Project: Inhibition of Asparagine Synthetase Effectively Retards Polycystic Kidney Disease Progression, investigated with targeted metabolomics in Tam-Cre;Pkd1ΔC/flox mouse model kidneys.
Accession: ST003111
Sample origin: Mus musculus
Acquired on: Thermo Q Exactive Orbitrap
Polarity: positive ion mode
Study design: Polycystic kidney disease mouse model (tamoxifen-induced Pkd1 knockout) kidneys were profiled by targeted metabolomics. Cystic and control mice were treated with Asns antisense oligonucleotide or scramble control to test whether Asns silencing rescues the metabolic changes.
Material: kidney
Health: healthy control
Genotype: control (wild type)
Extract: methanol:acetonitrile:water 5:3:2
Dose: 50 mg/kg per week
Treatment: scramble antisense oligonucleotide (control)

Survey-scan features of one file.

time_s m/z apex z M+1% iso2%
38 657.791 1.7e5 - - -
38 632.830 1.6e5 - - -
38 640.817 1.5e5 - - -
38 622.797 1.5e5 - - -
38 709.307 1.3e5 - - -
38 211.142 1.2e5 - - -
38 367.963 1.1e5 - - -
38 574.994 1.1e5 - - -
38 936.728 1.1e5 - - -
38 578.936 1.0e5 - - -
38 439.019 9.9e4 - - -
38 320.868 9.6e4 - - -
38 66.538 9.2e4 - - -
38 231.989 9.0e4 - - -
38 494.810 1.6e6 - - -
38 698.772 1.6e6 1 19 26
38 441.188 1.4e6 1 26 -
38 562.797 1.4e6 - - -
38 206.886 1.3e6 - - -
38 630.784 1.3e6 - - -
38 426.822 1.2e6 - - -
38 290.847 9.3e5 - - -
38 714.746 8.7e5 - - -
38 151.626 8.7e5 - - -
38 782.734 7.3e5 - - -
38 646.758 6.4e5 - - -
38 358.835 5.9e5 - - -
38 690.785 5.3e5 1 45 -
38 344.859 5.2e5 - - -
38 918.708 5.1e5 1 36 37
38 510.784 4.9e5 - - -
38 84.911 4.8e5 - - -
38 213.075 4.8e5 - - -
38 758.773 4.8e5 1 44 -
38 192.910 4.7e5 - - -
38 578.771 4.7e5 - - -
38 496.808 4.4e5 - - -
38 632.783 3.8e5 - - -
38 732.766 3.7e5 - - -
38 800.753 3.6e5 1 63 -
